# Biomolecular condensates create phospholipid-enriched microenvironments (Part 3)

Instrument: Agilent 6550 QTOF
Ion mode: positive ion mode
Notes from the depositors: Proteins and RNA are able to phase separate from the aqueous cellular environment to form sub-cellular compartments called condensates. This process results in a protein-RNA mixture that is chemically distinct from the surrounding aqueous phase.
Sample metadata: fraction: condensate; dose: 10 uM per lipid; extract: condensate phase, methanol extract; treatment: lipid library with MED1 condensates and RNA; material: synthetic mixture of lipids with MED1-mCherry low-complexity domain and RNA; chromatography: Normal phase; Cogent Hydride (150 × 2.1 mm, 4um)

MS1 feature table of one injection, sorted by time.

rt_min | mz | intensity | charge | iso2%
1.62 | 165.050 | 1.3e4 | - | -
1.62 | 149.057 | 1.3e4 | - | -
1.62 | 223.167 | 1.3e4 | - | -
1.62 | 153.088 | 1.2e4 | - | -
1.62 | 341.265 | 1.2e4 | - | -
1.62 | 269.136 | 1.2e4 | - | -
1.62 | 288.177 | 1.2e4 | - | -
1.62 | 236.161 | 1.2e4 | - | -
1.62 | 285.237 | 1.1e4 | - | -
1.62 | 155.103 | 1.1e4 | - | -
1.62 | 165.087 | 1.1e4 | - | -
1.62 | 280.189 | 1.1e4 | - | -
1.62 | 332.201 | 1.1e4 | - | -
1.62 | 230.173 | 1.1e4 | - | -
1.62 | 277.211 | 1.0e4 | - | -
1.62 | 197.113 | 1.0e4 | - | -
1.62 | 259.154 | 9.7e3 | - | -
1.62 | 275.160 | 9.1e3 | - | -
1.62 | 223.130 | 8.9e3 | - | -
1.62 | 298.200 | 8.8e3 | - | -
1.62 | 269.172 | 8.8e3 | - | -
1.62 | 341.193 | 8.7e3 | - | -
1.62 | 241.142 | 8.7e3 | - | -
1.62 | 341.301 | 8.6e3 | - | -
1.62 | 358.292 | 8.4e3 | - | -
1.62 | 278.208 | 7.9e3 | - | -
1.64 | 332.180 | 1.8e4 | - | -
1.64 | 773.586 | 1.6e4 | - | -
1.64 | 173.079 | 1.6e4 | - | -
1.64 | 311.253 | 1.4e4 | - | -
1.64 | 342.224 | 1.4e4 | - | -
1.64 | 299.219 | 1.2e4 | - | -
1.64 | 327.250 | 1.1e4 | - | -
1.64 | 283.186 | 9.9e3 | - | -
1.64 | 372.312 | 9.9e3 | - | -
1.64 | 267.122 | 9.4e3 | - | -
1.66 | 759.235 | 3.4e4 | 3 | -
1.66 | 317.053 | 2.3e4 | - | -
1.66 | 307.200 | 1.9e4 | - | -
1.66 | 798.599 | 1.8e4 | - | -
1.66 | 313.162 | 1.7e4 | - | -
1.66 | 383.982 | 1.3e4 | - | -
1.66 | 346.007 | 1.2e4 | - | -
1.67 | 437.372 | 2.7e4 | - | -
1.67 | 242.174 | 1.9e4 | - | -
1.67 | 774.586 | 1.9e4 | - | -
1.69 | 330.261 | 1.6e4 | - | -
1.71 | 792.576 | 3.7e4 | - | -
1.71 | 764.546 | 2.6e4 | - | -
1.71 | 775.551 | 1.7e4 | - | -
1.72 | 329.243 | 3.3e4 | - | -
1.72 | 686.543 | 3.2e4 | - | -
1.72 | 943.421 | 2.0e4 | - | -
1.72 | 741.548 | 1.7e4 | - | -
1.72 | 766.556 | 1.5e4 | - | -
1.72 | 721.506 | 1.5e4 | - | -
1.72 | 745.499 | 1.5e4 | - | -
1.74 | 177.087 | 2.5e4 | - | -
1.76 | 281.248 | 2.6e4 | - | -
1.76 | 672.526 | 2.6e4 | - | -
1.76 | 282.278 | 2.0e4 | - | -
1.76 | 903.398 | 1.7e4 | - | -
1.79 | 251.187 | 2.8e4 | - | -
1.79 | 236.096 | 1.3e4 | - | -
1.79 | 333.053 | 1.1e4 | - | -
1.81 | 342.301 | 3.1e4 | - | -
1.82 | 716.550 | 2.1e4 | - | -
1.84 | 590.206 | 3.5e4 | - | -
1.84 | 573.180 | 3.2e4 | - | -
1.86 | 788.609 | 3.4e4 | 1 | -
1.87 | 314.096 | 1.5e4 | - | -
1.91 | 688.517 | 2.6e4 | - | -
1.91 | 264.145 | 1.2e4 | - | -
1.92 | 329.095 | 2.8e4 | - | -
1.92 | 89.034 | 2.7e4 | - | -
1.92 | 195.136 | 2.4e4 | - | -
1.92 | 272.187 | 2.1e4 | - | -
1.92 | 265.215 | 1.1e4 | - | -
1.92 | 200.093 | 1.1e4 | - | -
1.94 | 280.189 | 1.7e4 | - | -
1.94 | 371.075 | 1.6e4 | - | -
1.94 | 246.171 | 1.6e4 | - | -
1.96 | 269.211 | 3.7e4 | 1 | -
1.96 | 149.023 | 3.6e4 | - | -
1.96 | 335.330 | 3.2e4 | - | -
1.96 | 241.215 | 3.2e4 | - | -
1.96 | 255.194 | 3.2e4 | - | -
1.96 | 371.314 | 3.1e4 | - | -
1.96 | 287.195 | 3.1e4 | - | -
1.96 | 227.181 | 3.0e4 | - | -
1.96 | 273.171 | 2.9e4 | - | -
1.96 | 192.087 | 2.1e4 | - | -
1.96 | 370.259 | 1.9e4 | - | -
1.96 | 236.164 | 1.8e4 | - | -
1.96 | 211.132 | 1.7e4 | - | -
1.96 | 307.201 | 1.7e4 | - | -
1.96 | 278.181 | 1.6e4 | - | -
1.96 | 199.169 | 1.6e4 | - | -
1.96 | 287.223 | 1.6e4 | - | -
1.96 | 161.095 | 1.6e4 | - | -
